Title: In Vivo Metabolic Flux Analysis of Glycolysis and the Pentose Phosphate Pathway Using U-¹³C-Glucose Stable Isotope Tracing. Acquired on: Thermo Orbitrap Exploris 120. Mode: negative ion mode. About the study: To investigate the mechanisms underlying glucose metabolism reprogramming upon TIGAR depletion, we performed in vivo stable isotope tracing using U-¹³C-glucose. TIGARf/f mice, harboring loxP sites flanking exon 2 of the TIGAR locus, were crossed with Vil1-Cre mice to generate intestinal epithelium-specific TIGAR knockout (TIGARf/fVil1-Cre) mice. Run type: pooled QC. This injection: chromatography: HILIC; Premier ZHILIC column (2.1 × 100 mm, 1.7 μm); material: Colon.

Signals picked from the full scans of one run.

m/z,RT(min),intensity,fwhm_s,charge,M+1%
128.0354,3.34,1.0e6,7,-,-
302.0551,3.34,1.0e6,4,-,-
160.8421,3.34,1.0e6,3,-,-
116.9286,3.34,9.7e5,1,-,-
259.9207,3.34,2.2e5,8,-,-
330.9189,3.34,3.2e5,8,1,29
312.9083,3.35,9.1e5,8,1,25
277.9313,3.35,5.3e5,8,-,-
174.8609,3.35,4.3e5,4,-,-
257.9247,3.35,3.1e5,8,-,-
96.9696,3.35,8.6e5,3,-,-
275.9353,3.35,7.4e5,8,-,-
78.9590,3.35,6.8e5,3,-,-
154.9474,3.35,4.7e5,9,-,-
297.0455,3.35,3.0e5,2,-,-
311.9120,3.35,2.6e5,8,-,-
129.0194,3.36,1.6e6,4,-,-
116.9285,3.36,1.2e6,1,-,-
146.8668,3.36,1.0e6,10,-,-
144.8697,3.36,9.4e5,10,-,-
306.0766,3.36,7.1e5,5,-,-
111.0088,3.36,5.3e5,1,-,-
343.0509,3.36,4.5e5,4,-,-
241.0013,3.36,3.8e5,5,-,-
101.0244,3.36,4.7e5,5,-,-
87.0087,3.36,3.9e5,4,-,-
172.9579,3.36,3.2e5,9,-,-
155.9111,3.36,2.5e5,3,-,-
465.1029,3.36,2.5e5,3,-,-
191.8575,3.36,2.1e5,2,-,-
98.0247,3.36,2.0e5,4,-,-
173.0091,3.36,1.7e6,4,-,-
208.9346,3.36,1.0e6,2,-,-
137.8919,3.36,7.1e5,4,-,-
96.9221,3.36,6.4e5,4,-,-
300.9680,3.36,4.4e5,2,-,-
336.8984,3.36,4.0e5,3,-,-
210.9316,3.36,3.9e5,2,-,-
179.8601,3.36,3.4e5,10,-,-
411.1269,3.36,2.8e5,2,-,-
176.8592,3.36,2.5e5,1,-,-
145.0143,3.36,2.4e5,3,-,-
234.9214,3.36,2.2e5,2,-,-
73.0295,3.36,2.2e5,19,-,-
192.9114,3.36,2.1e5,2,-,-
220.9710,3.36,2.1e5,4,-,-
131.0350,3.36,2.0e5,5,-,-
402.1172,3.37,1.9e6,3,1,18
116.9286,3.37,1.6e6,3,-,-
149.0456,3.37,1.3e6,5,1,7
170.8295,3.37,8.7e5,2,-,-
200.8062,3.37,6.9e5,2,-,-
195.9059,3.37,6.8e5,2,-,-
111.0088,3.37,6.8e5,1,-,-
173.0567,3.37,6.7e5,2,-,-
196.0285,3.37,6.3e5,2,-,-
71.0139,3.37,5.9e5,5,-,-
244.0938,3.37,5.7e5,2,-,-
231.0987,3.37,5.7e5,1,-,-
85.0295,3.37,5.2e5,4,-,-
112.9881,3.37,5.0e5,3,-,-
198.8091,3.37,4.8e5,2,-,-
202.8033,3.37,4.6e5,2,-,-
286.9120,3.37,4.4e5,2,-,-
179.0561,3.37,4.1e5,5,-,-
272.8832,3.37,3.9e5,1,-,-
102.0561,3.37,3.9e5,4,-,-
233.9242,3.37,3.8e5,2,-,-
284.7750,3.37,3.6e5,2,-,-
147.0299,3.37,3.6e5,3,-,-
219.8454,3.37,3.4e5,2,-,-
110.8990,3.37,3.1e5,7,-,-
146.8635,3.37,3.0e5,2,-,-
354.8761,3.37,2.9e5,2,-,-
255.8220,3.37,2.7e5,2,-,-
257.8192,3.37,2.6e5,2,-,-
221.8424,3.37,2.6e5,1,-,-
83.0138,3.37,2.4e5,2,-,-
294.9934,3.37,2.4e5,3,-,-
193.8538,3.37,2.3e5,2,-,-
504.2635,3.37,2.1e5,2,-,-
221.0667,3.37,2.1e5,2,-,-
351.8763,3.37,2.1e5,2,-,-
203.0822,3.37,2.0e5,4,-,-
272.7950,3.37,2.0e5,2,-,-
176.8953,3.37,2.0e5,2,-,-
377.0856,3.37,2.0e5,4,-,-
157.9082,3.37,2.0e5,2,-,-
129.0194,3.37,1.7e6,1,-,-
191.0197,3.37,1.5e6,3,1,6
99.0088,3.37,1.3e6,3,-,-
82.9541,3.37,1.1e6,4,-,-
132.9002,3.37,9.0e5,6,-,-
189.8614,3.37,8.8e5,1,-,-
160.8424,3.37,6.5e5,1,-,-
172.8301,3.37,5.0e5,3,-,-
208.9858,3.37,4.9e5,3,-,-
133.0143,3.37,4.7e5,5,-,-
84.9512,3.37,4.5e5,2,-,-
191.8587,3.37,4.4e5,2,-,-
143.8685,3.37,4.3e5,2,-,-
210.8423,3.37,4.2e5,2,-,-
266.8038,3.37,4.0e5,2,-,-
270.7980,3.37,4.0e5,2,-,-
201.0709,3.37,3.8e5,3,1,17
150.8867,3.37,3.2e5,2,-,-
115.0037,3.37,2.8e5,5,-,-
152.8837,3.37,2.8e5,2,-,-
208.8452,3.37,2.7e5,2,-,-
145.8656,3.37,2.5e5,2,-,-
286.7719,3.37,2.5e5,2,-,-
319.0802,3.37,2.2e5,3,-,-
335.0805,3.37,2.0e5,2,-,-
161.8422,3.37,2.0e5,2,-,-
282.7779,3.37,2.0e5,3,-,-
173.0092,3.38,1.9e6,2,1,7
142.9987,3.38,9.9e5,2,-,-
170.8333,3.38,9.1e5,3,-,-
268.8010,3.38,5.6e5,2,-,-
293.1757,3.38,4.6e5,3,1,15
209.1547,3.38,2.6e5,8,-,-
174.8292,3.38,2.4e5,3,-,-
210.9829,3.38,2.0e5,4,-,-
197.8079,3.38,1.4e6,2,-,-
199.8050,3.38,8.4e5,4,-,-
146.8635,3.38,3.4e5,2,-,-
201.8020,3.38,2.4e5,2,-,-
177.9031,3.39,5.9e5,3,-,-
144.8664,3.39,5.2e5,3,-,-
146.9660,3.39,3.9e5,1,-,-
190.8593,3.39,3.7e5,2,-,-
219.8454,3.40,3.8e5,1,-,-
255.8221,3.40,3.0e5,1,-,-
257.8192,3.40,2.6e5,1,-,-
221.8425,3.40,1.9e5,1,-,-
119.9470,3.40,7.6e5,2,-,-
121.9441,3.40,2.2e5,2,-,-
217.0030,3.41,8.1e5,6,1,6
146.9660,3.41,6.9e5,2,-,-
234.9758,3.41,4.9e5,26,-,-
142.9986,3.42,1.1e6,2,1,5
116.9725,3.42,3.9e5,2,-,-
135.9210,3.42,2.2e5,1,-,-
154.9474,3.43,4.1e5,2,-,-
172.9579,3.43,3.3e5,2,-,-
85.0043,3.43,7.7e5,4,-,-
132.9464,3.43,5.5e5,4,-,-
185.0220,3.44,1.3e6,1,1,4
235.9737,3.44,5.5e5,4,1,7
208.1190,3.44,4.3e5,1,-,-
119.0170,3.44,3.9e5,1,-,-
159.9654,3.44,3.6e5,2,-,-
71.0139,3.44,3.0e5,2,-,-
221.0307,3.44,1.0e6,1,-,-
112.9856,3.44,3.2e5,5,-,-
436.9457,3.45,2.0e5,8,-,-
426.8774,3.45,2.8e5,6,-,-
71.8755,3.46,6.0e5,1,-,-
408.9113,3.46,3.6e5,11,-,-
720.8084,3.46,2.0e5,6,-,-
622.8314,3.47,2.5e5,6,-,-
649.8772,3.47,1.2e6,4,-,-
941.8099,3.47,7.1e5,4,-,-
142.9752,3.47,4.0e5,5,-,-
632.8998,3.47,2.5e5,8,-,-
748.8489,3.48,1.1e6,4,-,-
454.9175,3.48,9.7e5,4,-,-
356.9411,3.48,8.2e5,3,-,-
884.7633,3.48,6.4e5,8,1,24
328.9005,3.48,4.6e5,5,-,-
338.9291,3.48,3.1e5,5,-,-
428.8749,3.48,2.0e5,5,-,-
650.8716,3.48,1.5e6,4,1,17
1038.7833,3.48,1.3e6,3,1,31
632.8600,3.48,2.5e5,4,-,-
846.8260,3.49,1.1e6,4,1,19
71.8755,3.49,1.0e6,3,-,-
552.8944,3.49,9.8e5,4,1,16
82.7619,3.49,5.4e5,4,-,-
72.0975,3.49,4.6e5,3,-,-
310.9343,3.49,4.1e5,10,-,-
93.6484,3.49,2.8e5,4,-,-
82.9839,3.49,2.6e5,3,-,-
826.8561,3.49,2.1e5,7,-,-
202.0788,3.49,2.0e6,4,1,15
203.0866,3.49,1.3e6,4,-,-
686.8109,3.49,9.9e5,10,1,22
982.7401,3.49,4.7e5,6,-,-
728.8789,3.49,4.0e5,8,-,-
749.8527,3.49,2.9e5,3,-,-
1042.7799,3.49,2.8e5,3,1,34
112.0517,3.49,2.6e5,25,-,-
524.8544,3.49,2.3e5,6,-,-
139.9756,3.49,2.1e5,4,-,-
201.0710,3.50,6.4e5,4,-,-
506.8883,3.50,3.8e5,11,-,-
945.8070,3.50,2.1e5,3,-,-
330.8979,3.50,2.1e5,5,-,-
882.7649,3.50,7.4e5,8,1,25
436.9063,3.50,2.5e5,5,-,-
886.7617,3.50,2.4e5,7,-,-
588.8340,3.50,6.4e5,12,1,13
630.9019,3.50,5.9e5,8,-,-
788.7848,3.50,2.0e5,5,-,-
434.9479,3.51,8.1e5,9,-,-
604.8654,3.51,2.9e5,10,-,-
688.8089,3.51,5.7e5,9,-,-
784.7880,3.52,8.6e5,9,-,-
980.7416,3.52,6.2e5,7,-,-
786.7861,3.52,5.4e5,9,-,-
532.9249,3.53,4.7e5,8,-,-
336.9710,3.54,1.2e6,9,1,9
238.9939,3.55,6.1e5,9,1,10
130.0874,3.55,2.1e5,17,-,-
223.0283,3.55,2.0e5,17,-,-
223.0823,3.55,2.8e5,3,1,13
195.0444,3.56,3.7e5,2,1,6
115.0513,3.56,2.0e5,1,-,-
419.0638,3.56,1.5e6,4,1,16
418.0675,3.57,3.9e5,4,-,-
235.9737,3.57,5.4e5,8,-,-
221.0307,3.58,1.3e6,4,1,6
88.0404,3.58,4.0e5,3,-,-
205.0717,3.58,3.5e5,3,1,7
115.0513,3.58,3.6e5,2,-,-
85.0043,3.59,6.6e5,18,-,-
134.0472,3.59,2.4e5,6,-,-
151.0183,3.59,2.2e5,2,-,-
768.8140,3.59,2.1e5,8,1,19
208.1190,3.59,5.1e5,4,1,11
119.0170,3.59,4.5e5,5,-,-
85.0295,3.59,2.7e5,4,-,-
242.0435,3.59,5.0e5,2,-,-
670.8372,3.59,2.7e5,8,-,-
201.1245,3.61,2.0e5,4,1,14
159.9654,3.62,4.6e5,10,-,-
134.0473,3.63,2.5e5,13,-,-
116.9286,3.64,2.2e5,3,-,-
217.0030,3.66,6.5e5,17,-,-
132.9464,3.66,3.2e5,6,-,-
87.0087,3.66,2.7e5,2,-,-
173.0568,3.67,5.6e5,3,1,6
158.9391,3.67,2.0e5,3,-,-
242.0435,3.68,6.9e5,5,-,-
172.9579,3.68,5.1e5,5,-,-
232.9247,3.68,2.4e5,10,-,-
154.9474,3.70,7.9e5,11,-,-
116.9286,3.70,6.0e5,4,-,-
99.0088,3.70,3.3e5,3,-,-
166.0292,3.70,1.1e6,3,-,-
124.0074,3.70,2.7e5,3,-,-
173.0092,3.71,6.9e5,3,-,-
105.0194,3.71,2.0e6,5,1,4
89.0244,3.71,1.6e6,3,-,-
129.0194,3.71,1.0e6,11,1,5
172.9579,3.71,5.5e5,4,-,-
145.0143,3.71,3.1e5,2,-,-
350.1092,3.72,1.4e6,4,1,14
87.0087,3.72,5.8e5,5,1,3
220.1191,3.72,2.5e5,3,-,-
146.0823,3.72,8.8e5,2,1,6
103.0037,3.72,8.8e5,12,-,-
161.0456,3.72,5.9e5,2,-,-
163.0248,3.72,4.6e5,5,1,6
191.0197,3.72,3.9e5,5,1,8
142.9986,3.73,1.1e6,4,1,6
199.0014,3.73,2.3e5,2,-,-
180.0594,3.73,7.7e5,3,-,-
173.0092,3.73,6.8e5,2,1,7
75.0088,3.73,5.3e5,4,-,-
99.0088,3.73,5.0e5,3,-,-
145.0143,3.73,3.8e5,1,-,-
196.9943,3.73,2.8e5,12,-,-
146.0823,3.73,7.6e5,2,1,7
161.0456,3.73,6.3e5,2,-,-
116.9286,3.73,6.0e5,1,-,-
180.0595,3.74,8.0e5,2,-,-
142.9986,3.74,1.0e6,3,-,-
191.0197,3.74,3.9e5,2,-,-
300.0395,3.75,7.5e5,4,1,10
226.9964,3.75,3.6e5,7,-,-
172.9579,3.75,5.1e5,2,-,-
173.0931,3.75,4.2e5,1,-,-
130.0510,3.77,1.2e6,3,1,5
161.0455,3.77,4.7e5,1,-,-
135.0299,3.77,2.8e5,2,-,-
145.0143,3.77,5.9e5,2,-,-
166.0133,3.78,3.1e5,4,-,-
173.0932,3.78,9.3e5,2,1,7
116.9286,3.78,7.8e5,3,-,-
221.9844,3.78,3.8e5,2,-,-
194.9058,3.78,4.4e5,4,-,-
224.9589,3.78,3.5e5,1,-,-
206.0104,3.78,2.9e5,2,-,-
208.9851,3.79,6.0e5,2,-,-
149.0456,3.79,2.8e5,6,-,-
79.9573,3.79,1.3e6,1,-,-
612.9189,3.79,4.6e5,1,-,-
596.9450,3.79,3.7e5,1,-,-
759.9154,3.79,2.2e5,1,-,-
335.0495,3.80,1.7e6,2,1,10
574.9634,3.80,5.9e5,1,-,-
558.9894,3.80,4.5e5,1,-,-
433.9745,3.80,4.4e5,1,-,-
449.9485,3.80,4.1e5,2,-,-
537.0073,3.80,9.7e5,2,-,-
411.9925,3.80,4.7e5,4,-,-
824.9926,3.80,3.2e5,1,-,-
809.0185,3.80,2.6e5,2,-,-
135.0299,3.81,1.3e6,3,1,6
166.0179,3.81,1.2e6,1,-,-
180.0595,3.81,8.6e5,4,-,-
168.0181,3.81,6.9e5,2,1,9
787.0365,3.81,6.2e5,2,1,17
662.0221,3.81,3.6e5,2,-,-
912.0510,3.81,3.3e5,2,1,40
539.0036,3.81,2.7e5,2,-,-
267.9463,3.81,2.6e5,2,-,-
165.0054,3.81,2.5e5,2,-,-
135.8948,3.81,2.3e5,4,-,-
248.9358,3.81,1.4e6,2,-,-
136.8917,3.81,5.5e5,3,-,-
245.0125,3.81,3.4e5,5,-,-
119.0350,3.81,2.2e5,4,-,-
134.8947,3.82,1.5e6,3,-,-
261.9786,3.82,3.0e5,2,-,-
158.9391,3.82,2.9e5,6,-,-
268.0939,3.82,2.1e5,2,-,-
624.0660,3.83,1.9e6,3,1,15
166.0180,3.83,1.8e6,2,-,-
874.0951,3.83,1.7e6,3,1,28
229.9875,3.83,5.7e5,2,-,-
72.9931,3.83,5.2e5,2,-,-
111.0088,3.83,4.4e5,2,-,-
209.1547,3.83,3.2e5,13,-,-
205.9221,3.83,5.5e5,4,-,-
999.1095,3.83,5.3e5,3,-,-
880.1500,3.84,9.4e5,3,1,25
147.0299,3.84,4.1e5,4,-,-
80.9652,3.84,3.9e5,3,-,-
1005.1648,3.84,3.6e5,3,1,31
271.0687,3.84,3.5e5,3,-,-
150.0230,3.84,3.2e5,2,-,-
630.1208,3.84,1.7e6,2,1,15
505.1062,3.84,1.4e6,3,-,-
886.2048,3.84,4.7e5,2,-,-
636.1757,3.84,4.1e5,2,-,-
223.9326,3.84,3.9e5,3,-,-
761.1901,3.84,3.1e5,2,-,-
892.2597,3.84,2.3e5,2,-,-
507.1018,3.84,2.2e5,2,-,-
250.0216,3.84,2.1e5,3,-,-
125.0045,3.85,1.2e6,3,-,-
755.1354,3.85,1.0e6,3,1,25
161.0456,3.85,8.3e5,8,-,-
380.0914,3.85,7.4e5,2,-,-
106.9808,3.85,5.9e5,4,-,-
81.9531,3.85,5.5e5,3,-,-
127.0066,3.85,3.1e5,4,-,-
115.0037,3.85,8.7e5,4,-,-
116.9286,3.85,6.7e5,5,-,-
185.0125,3.85,3.7e5,2,-,-
511.1610,3.85,2.6e5,2,-,-
154.9442,3.85,2.0e5,3,-,-
89.0244,3.86,1.5e6,5,-,-
191.0197,3.86,1.1e6,4,-,-
119.9761,3.86,1.0e6,2,-,-
71.0139,3.86,8.4e5,4,-,-
75.0088,3.86,8.1e5,6,-,-
133.0142,3.86,7.4e5,4,-,-
244.9395,3.86,5.9e5,1,-,-
226.9289,3.86,5.5e5,4,-,-
163.0248,3.86,4.0e5,6,-,-
143.0350,3.86,3.3e5,9,-,-
163.0612,3.86,3.2e5,2,-,-
135.0299,3.86,1.6e6,4,-,-
521.0333,3.86,1.0e6,1,-,-
396.0186,3.86,7.0e5,1,-,-
72.9931,3.86,5.2e5,1,-,-
105.0193,3.86,5.2e5,2,-,-
211.0394,3.86,3.8e5,2,-,-
101.0244,3.86,3.6e5,2,-,-
771.0626,3.86,2.9e5,1,-,-
293.0328,3.86,2.4e5,6,-,-
646.0470,3.86,2.1e5,2,-,-
652.1054,3.86,2.0e5,2,-,-
418.0006,3.87,1.5e6,1,-,-
466.1235,3.87,4.1e5,2,-,-
430.1102,3.87,6.2e5,1,-,-
85.0043,3.87,5.1e5,2,-,-
112.0517,3.87,1.3e6,4,-,-
221.0307,3.87,6.6e5,1,-,-
435.0102,3.87,5.2e5,1,-,-
215.0398,3.87,4.6e5,1,-,-
674.0798,3.87,3.9e5,1,-,-
168.9894,3.87,2.5e5,23,-,-
288.0135,3.88,1.8e6,2,-,-
481.0463,3.88,1.8e6,1,-,-
527.0825,3.88,1.3e6,1,-,-
651.1073,3.88,1.1e6,1,-,-
